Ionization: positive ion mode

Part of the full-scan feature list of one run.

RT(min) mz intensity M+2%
2.55 534.213 8.4e1 -
2.55 103.054 8.2e1 -
2.58 745.362 8.5e1 -
2.65 384.113 1.4e2 -
2.67 281.148 1.7e2 -
2.71 441.146 9.1e1 -
2.71 220.113 5.1e2 -
2.71 242.099 1.3e2 -
2.71 221.123 8.5e1 -
2.73 219.132 2.1e2 -
2.86 203.137 1.5e2 -
2.86 233.148 1.2e2 -
2.90 235.141 3.0e2 -
2.93 319.134 2.4e2 -
3.04 298.095 1.3e2 -
3.10 235.139 5.6e2 -
3.10 231.168 8.1e1 -
3.10 229.152 1.0e2 -
3.11 229.156 9.5e1 -
3.20 206.100 1.6e2 -
3.20 146.059 1.1e2 -
3.20 189.068 3.2e2 -
3.20 413.139 1.3e2 -
3.21 593.191 3.8e2 -
3.22 353.087 9.4e1 -
3.23 411.083 1.5e2 -
3.23 483.042 1.0e2 -
3.23 406.130 9.3e1 -
3.24 307.166 1.7e2 -
3.28 177.054 1.8e2 -
3.34 261.143 1.6e2 -
3.35 231.168 3.3e2 -
3.35 781.423 1.4e2 -
3.35 573.245 1.2e2 -
3.36 209.152 1.0e2 -
3.36 227.163 8.8e1 -
3.37 177.048 7.4e2 -
3.37 409.068 2.3e2 -
3.37 826.078 1.5e2 -
3.37 795.151 1.5e2 -
3.37 178.056 1.3e2 -
3.37 386.078 1.0e2 -
3.45 449.160 2.2e2 -
3.51 611.153 1.1e2 -
3.55 177.051 4.1e2 -
3.55 409.071 1.6e2 -
3.55 457.107 9.1e1 -
3.56 639.188 8.9e1 -
3.59 295.127 9.5e1 -
3.60 1161.289 2.3e2 -
3.61 582.147 2.3e3 -
3.61 563.136 1.7e2 -
3.61 603.130 1.7e2 -
3.61 613.134 1.2e2 -
3.62 580.140 1.6e2 -
3.62 579.132 8.6e1 -
3.66 325.107 1.3e2 -
3.70 611.153 3.6e2 -
3.70 177.054 9.9e1 -
3.70 655.181 4.0e2 -
3.70 493.130 1.4e2 -
3.72 581.143 9.1e2 11
3.79 595.157 2.5e2 -
3.79 265.152 1.2e2 -
3.80 1161.280 2.4e2 23
3.81 581.121 6.9e3 -
3.81 582.147 3.7e3 7
3.81 1161.291 3.1e2 18
3.81 580.136 2.6e2 -
3.81 563.133 2.5e2 -
3.81 603.126 2.1e2 -
3.81 613.136 2.0e2 -
3.81 1741.419 1.6e2 -
3.81 1214.195 1.1e2 50
3.81 1183.264 1.0e2 -
3.88 1145.290 1.6e2 -
3.88 655.182 1.4e2 -
3.89 566.150 3.2e3 6
3.89 547.138 3.3e2 -
3.89 1129.301 1.6e2 -
3.90 587.133 1.7e2 9
3.90 566.846 8.4e1 -
3.91 233.082 1.1e2 -
3.92 463.172 3.1e2 -
3.92 209.150 2.6e2 -
3.92 665.072 8.4e1 -
3.92 458.222 8.4e1 -
3.93 612.158 2.2e3 7
3.93 449.105 2.0e2 -
3.93 633.136 1.4e2 -
3.93 610.146 1.4e2 -
3.93 664.068 1.2e2 -
3.93 643.145 8.6e1 -
3.94 665.078 8.8e1 -
3.97 757.209 1.3e2 -
3.97 727.202 1.4e2 -
3.98 565.146 1.9e3 8
4.00 595.158 5.6e2 -
4.03 652.800 1.9e2 -
4.05 564.748 8.1e1 -
4.06 245.183 2.2e2 -
4.07 565.115 7.0e3 -
4.07 566.147 5.3e3 7
4.07 547.139 6.1e2 10
4.07 1693.439 5.5e2 45
4.07 1129.292 4.4e2 25
4.07 565.837 2.8e2 -
4.07 566.858 1.9e2 -
4.07 566.664 1.8e2 -
4.07 1182.207 1.7e2 47
4.07 565.713 1.4e2 -
4.07 568.308 1.3e2 -
4.07 1746.350 8.2e1 -
4.08 1151.275 1.7e2 -
4.08 727.203 8.1e1 -
4.09 339.066 3.4e2 -
4.09 587.132 2.5e2 -
4.12 450.101 1.6e3 -
4.12 431.095 2.0e2 -
4.13 449.085 3.7e3 -
4.13 448.094 2.6e2 -
4.13 471.082 8.2e1 -
4.14 492.107 1.7e2 -
4.16 1129.292 2.3e2 -
4.16 548.140 1.6e2 -
4.16 1693.441 1.4e2 -
4.16 567.814 1.0e2 -
4.16 618.065 9.7e1 -
4.17 318.177 3.9e2 -
4.17 1182.210 1.3e2 -
4.17 1152.288 9.4e1 -
4.19 625.171 1.3e2 -
4.24 463.107 3.0e3 -
4.24 445.107 3.7e2 -
4.25 462.110 1.6e2 -
4.25 485.100 1.2e2 -
4.28 596.893 1.5e2 -
4.29 596.162 5.8e3 10
4.29 433.105 7.2e2 -
4.29 596.715 2.4e2 -
4.29 617.141 2.3e2 -
4.29 595.865 2.0e2 -
4.29 648.069 1.9e2 -
4.29 434.115 1.8e2 -
4.29 597.702 1.6e2 -
4.29 598.389 1.5e2 -
4.29 533.157 1.3e2 -
4.29 595.736 1.2e2 -
4.29 1783.471 9.8e1 -
4.29 1189.313 9.3e1 -
4.30 1211.291 1.9e2 25
4.30 1242.222 1.8e2 -
4.30 649.076 1.5e2 -
4.30 552.305 1.1e2 -
4.30 599.180 8.5e1 -
4.30 479.117 9.5e1 -
4.35 480.214 9.4e2 8
4.36 579.164 4.6e2 -
4.36 741.193 1.3e2 -
4.37 239.125 1.9e2 -
4.39 757.190 3.0e3 11
4.39 179.068 2.7e2 -
4.39 395.090 2.5e2 -
4.39 197.079 1.9e2 -
4.39 105.032 1.2e2 -
4.40 492.110 9.7e1 -
4.41 771.208 1.2e2 16
4.41 655.180 2.5e2 17
4.42 626.176 3.7e3 8
4.42 787.199 2.7e3 14
4.42 482.234 2.5e2 -
4.42 647.152 2.4e2 -
4.42 463.119 2.2e2 -
4.42 679.091 1.3e2 -
4.43 678.084 1.4e2 -
4.45 535.136 1.5e3 7
4.46 480.215 7.0e2 -
4.49 736.737 1.4e2 -
4.51 482.232 1.8e2 -
4.53 332.194 4.3e2 -
4.55 279.167 1.6e2 -
4.56 433.098 2.4e3 -
4.56 434.110 7.5e2 -
4.56 415.101 1.3e2 -
4.57 609.178 3.8e2 -
4.58 346.208 6.0e2 -
4.58 350.205 1.1e2 -
4.58 757.191 1.0e2 -
4.60 579.162 1.6e2 -
4.63 347.164 2.6e2 -
4.65 741.180 1.8e2 -
4.65 538.224 1.2e2 -
4.65 358.139 9.0e1 -
4.66 503.183 8.4e2 -
4.66 311.125 2.9e2 -
4.66 341.136 2.0e2 -
4.66 757.188 1.9e2 8
4.66 323.125 1.8e2 -
4.66 593.148 1.1e2 -
4.66 520.184 9.1e1 -
4.67 609.163 8.7e1 -
4.68 147.043 8.2e1 -
4.70 447.105 3.8e3 -
4.70 448.122 1.7e3 6
4.70 429.109 1.0e3 -
4.70 915.223 4.5e2 17
4.70 469.107 2.2e2 -
4.70 947.156 1.3e2 -
4.70 946.147 1.3e2 -
4.70 327.085 1.2e2 -
4.70 1392.269 1.0e2 -
4.72 463.110 2.5e3 -
4.72 464.119 7.3e2 -
4.72 485.091 8.1e1 -
4.74 669.158 1.2e3 -
4.76 655.182 1.1e2 -
4.76 433.110 9.7e1 -
4.79 577.149 1.2e2 -
4.82 207.065 8.9e1 -
4.85 801.216 3.6e3 13
4.85 975.241 3.6e2 20
4.85 477.122 3.9e3 -
4.85 459.123 4.6e2 -
4.85 479.136 4.6e2 -
4.85 969.254 4.5e2 18
4.85 1293.338 3.2e2 -
4.86 741.196 3.5e3 12
4.86 1233.317 2.6e2 31
4.86 991.234 1.8e2 -
4.87 331.060 3.5e3 -
4.87 332.075 1.5e3 -
4.87 495.134 6.5e2 -
4.87 333.087 3.8e2 -
4.87 331.607 1.6e2 -
4.87 985.251 1.6e2 -
4.87 330.067 1.2e2 -
4.87 331.514 9.2e1 -
4.88 1263.326 7.2e2 -
4.88 330.072 1.0e2 -
4.89 772.209 3.8e3 7
4.90 825.125 8.1e1 -
4.90 793.182 1.1e2 -
4.91 360.221 8.7e2 -
4.91 655.180 2.4e2 -
4.91 364.218 1.9e2 -
4.92 347.072 9.0e1 -
4.93 301.065 7.6e2 -
4.93 463.116 5.3e2 9
4.95 677.199 3.4e2 -
4.95 789.158 9.2e1 -
4.96 515.144 1.8e3 8
4.96 717.191 2.3e2 -
4.96 712.236 9.8e1 -
4.96 579.161 1.1e2 -
4.97 158.961 8.3e1 -
4.98 595.155 8.2e1 -
4.99 347.072 1.0e2 -
5.00 671.185 1.6e2 -
5.02 569.308 2.0e2 -
5.03 360.224 4.0e2 -
5.04 639.182 1.3e3 8
5.07 609.175 6.3e2 -
5.09 347.073 3.0e2 -
5.09 509.122 2.3e2 -
5.10 577.148 8.6e2 10
5.10 653.167 1.7e2 -
5.11 447.177 4.9e2 -
5.11 653.161 1.7e2 -
5.11 442.222 8.7e1 -
5.12 307.099 1.1e2 -
5.12 463.147 8.6e1 -
5.12 741.193 1.4e3 -
5.14 569.181 1.8e2 -
5.15 801.214 1.9e2 -
5.16 771.204 8.4e2 11
5.18 639.183 1.6e2 -
5.20 520.188 1.6e2 -
5.20 341.137 1.1e2 -
5.20 543.178 1.0e2 -
5.20 323.121 9.9e1 -
5.20 937.248 8.2e1 -
5.21 503.183 4.9e2 -
5.21 515.241 9.8e1 -
5.23 579.127 1.4e2 -
5.23 331.078 1.2e2 -
5.25 875.216 6.7e2 16
5.25 741.180 4.8e2 -
5.27 158.963 9.3e1 -
5.30 493.120 3.0e3 9
5.30 985.249 3.1e2 21
5.32 689.203 2.5e2 -
5.33 463.117 5.7e2 -
5.34 515.147 3.3e2 -
5.35 393.183 1.2e2 -
5.37 653.163 2.3e2 -
5.41 845.202 1.6e2 -
5.41 491.204 1.1e2 -
5.42 158.960 9.9e1 -
5.52 493.127 4.0e2 -
5.54 720.210 2.7e3 8
5.54 515.143 2.2e3 8
5.54 759.202 9.3e2 -
5.54 754.247 6.9e2 18
5.54 689.198 5.0e2 -
5.54 1455.429 4.6e2 28
5.54 1495.430 2.0e2 -
5.54 764.176 1.7e2 -
5.54 1251.367 1.6e2 -
5.54 514.142 1.5e2 -
5.54 736.211 1.4e2 -
5.54 832.160 1.2e2 -
5.54 1132.791 1.1e2 -
5.54 775.178 1.1e2 -
5.54 790.140 9.7e1 -
5.54 1500.895 8.6e1 -
5.59 725.180 1.2e2 -
5.67 771.239 1.5e2 -
5.71 591.222 1.3e2 -
5.72 689.203 4.0e2 11
5.72 515.240 1.7e2 -
5.73 579.117 5.1e3 -
5.73 580.131 2.0e3 -
5.73 1157.253 3.3e2 19
5.73 578.123 1.6e2 -
5.73 601.108 1.2e2 -
5.73 673.066 1.1e2 -
5.74 611.119 1.0e2 -
5.78 549.113 2.0e3 8
5.81 1048.399 1.5e2 -
5.83 745.190 5.3e2 12
5.83 805.208 2.5e2 -
5.83 1209.395 1.4e2 -
5.89 775.200 3.3e3 12
5.89 797.180 1.5e2 -
5.89 139.038 8.6e1 -
5.90 727.180 2.5e2 -
5.92 515.241 1.7e2 -
5.99 745.188 6.9e2 -
5.99 805.210 4.2e2 -
6.06 775.199 3.2e3 12
6.06 727.182 3.8e2 14
6.06 579.128 1.3e2 -
6.06 797.182 1.3e2 -
6.13 629.129 1.0e2 -
6.17 689.198 1.4e2 -
6.27 803.193 1.0e2 -
6.52 823.330 1.3e2 -
7.08 331.076 4.3e2 -
7.12 527.147 1.7e2 -
7.16 710.362 5.6e2 -
7.16 293.206 5.1e2 -
7.16 711.365 4.2e2 44
7.16 294.213 1.3e2 -
7.16 383.148 9.6e1 -
7.17 351.206 8.6e2 -
7.17 275.194 7.6e2 -
7.17 352.215 2.3e2 -
7.17 276.201 2.3e2 -
7.17 195.135 2.3e2 -
7.17 679.432 1.6e2 -
7.17 266.060 9.7e1 -
7.17 715.368 9.0e1 -
7.17 149.132 8.7e1 -
7.18 364.130 1.8e2 -
7.30 527.152 1.2e2 -
7.59 385.164 1.0e2 66
7.60 307.086 1.2e2 -
7.60 683.464 1.0e2 -
7.61 353.223 7.6e2 -
7.61 714.393 5.2e2 25
7.61 295.222 4.6e2 -
7.61 277.212 3.0e2 -
7.61 195.135 2.7e2 -
7.61 717.402 1.9e2 45
7.61 149.131 1.1e2 -
7.61 266.058 1.0e2 -
7.61 366.143 9.7e1 -
7.62 366.148 9.5e1 -
7.70 161.131 1.9e2 -
7.70 279.090 8.5e1 -
7.71 179.140 2.5e2 -
7.71 482.228 1.0e2 -
8.54 158.961 1.4e2 -
9.06 795.321 8.9e1 -
9.16 432.232 3.1e2 -
9.18 795.332 1.2e2 -
9.18 105.069 1.2e2 -
9.18 474.241 8.4e1 -
9.18 387.173 9.1e2 -
9.18 409.157 3.6e2 6
9.18 418.219 1.6e2 -
9.19 121.064 8.8e1 -
10.26 337.235 1.1e2 -
10.29 381.260 8.6e1 -
10.37 381.256 1.0e2 -
10.39 381.260 1.1e2 -
10.44 497.305 2.3e2 -
10.44 659.358 1.9e2 15
10.45 699.350 7.6e2 13
10.45 694.394 2.2e2 10
